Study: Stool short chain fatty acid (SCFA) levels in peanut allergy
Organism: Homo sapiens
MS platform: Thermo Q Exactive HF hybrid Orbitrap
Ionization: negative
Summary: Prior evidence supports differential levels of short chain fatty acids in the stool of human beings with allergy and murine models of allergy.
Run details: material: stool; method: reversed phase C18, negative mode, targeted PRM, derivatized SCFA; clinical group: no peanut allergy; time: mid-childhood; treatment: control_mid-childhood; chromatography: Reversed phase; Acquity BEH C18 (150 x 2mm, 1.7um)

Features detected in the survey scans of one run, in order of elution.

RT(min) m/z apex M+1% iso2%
8.17 327.9212 9.2e3 - -
8.17 227.9810 8.2e3 - -
8.17 210.9831 7.4e3 - -
8.17 370.8864 7.4e3 - -
8.17 427.8585 5.9e3 - -
8.17 433.8719 9.8e3 - -
8.17 399.9199 9.6e3 - -
8.17 355.1587 9.5e3 - -
8.17 488.8287 8.2e3 - -
8.17 181.0161 5.8e3 - -
8.18 311.0961 1.4e4 - -
8.18 215.8682 1.1e4 - -
8.19 368.0345 2.0e4 - -
8.19 196.9464 1.8e4 - -
8.19 199.0583 1.7e4 - -
8.19 349.9721 1.6e4 - -
8.19 335.8963 1.2e4 - -
8.19 395.0199 2.6e4 - -
8.19 165.0549 2.3e4 - -
8.19 325.0322 2.0e4 - -
8.19 361.0823 1.9e4 - -
8.20 317.0035 2.7e4 - -
8.20 240.9286 2.6e4 - -
8.20 304.9139 2.1e4 - -
8.20 400.9094 2.1e4 - -
8.20 366.0352 2.0e4 - -
8.20 209.1118 1.9e4 - -
8.20 361.9981 1.2e4 - -
8.20 490.1994 1.2e4 - -
8.20 317.9512 1.1e4 - -
8.20 420.0123 1.1e4 - -
8.21 335.0330 2.1e4 - -
8.21 338.0939 1.9e4 - -
8.21 436.0218 1.8e4 - -
8.21 197.9397 1.7e4 - -
8.21 209.9352 1.2e4 - -
8.22 252.9163 2.1e4 - -
8.23 198.9222 2.3e4 - -
8.23 283.9134 1.9e4 - -
8.23 182.9767 1.6e4 - -
8.23 445.1844 1.6e4 - -
8.23 427.9886 1.5e4 - -
8.23 322.9043 1.4e4 - -
8.24 243.9467 2.0e4 - -
8.24 154.9178 1.2e4 - -
8.24 200.9192 1.0e4 - -
8.24 324.9988 9.4e3 - -
8.24 322.9744 8.4e3 - -
8.24 343.9062 1.8e4 - -
8.24 320.0654 1.7e4 - -
8.24 319.9871 1.5e4 - -
8.24 230.7661 1.4e4 - -
8.24 227.9812 1.1e4 - -
8.24 356.0787 1.1e4 - -
8.25 302.8992 1.3e4 - -
8.25 265.0307 1.2e4 - -
8.25 320.0559 8.6e3 - -
8.25 225.0494 2.4e4 - -
8.25 444.1028 1.9e4 - -
8.25 180.8990 1.1e4 - -
8.25 334.9116 9.6e3 - -
8.25 400.9096 8.9e3 - -
8.25 150.9819 7.8e3 - -
8.25 337.8890 6.3e3 - -
8.25 193.9262 5.7e3 - -
8.25 462.8796 5.4e3 - -
8.25 356.8880 5.0e3 - -
8.26 226.9971 1.7e4 - -
8.26 234.9114 1.4e4 - -
8.26 153.9324 9.6e3 - -
8.26 319.9826 7.5e3 - -
8.26 214.8790 6.6e3 - -
8.26 241.8920 1.6e4 - -
8.26 366.0864 1.1e4 - -
8.26 214.1071 6.8e3 - -
8.26 160.9146 4.8e3 - -
8.26 390.8745 4.4e3 - -
8.27 154.9273 1.2e4 - -
8.27 157.8715 6.7e3 - -
8.27 156.9244 5.6e3 - -
8.27 156.9288 4.1e3 - -
8.27 346.0649 1.5e4 - -
8.27 266.9240 1.2e4 - -
8.27 180.9229 6.6e3 - -
8.27 154.8976 4.0e3 - -
8.28 322.1602 1.7e4 - -
8.28 178.8147 1.3e4 - -
8.28 200.9327 6.4e3 - -
8.28 365.8491 4.3e3 - -
8.28 166.9425 4.1e3 - -
8.28 181.9370 4.1e3 - -
8.29 445.1118 2.5e4 21 -
8.29 316.9062 4.8e3 - -
8.29 327.8594 4.6e3 - -
8.29 240.9027 4.3e3 - -
8.29 340.8863 4.1e3 - -
8.30 197.9226 2.6e4 - -
8.30 304.9176 7.3e3 - -
8.30 334.8807 4.6e3 - -
8.31 199.8990 9.5e3 - -
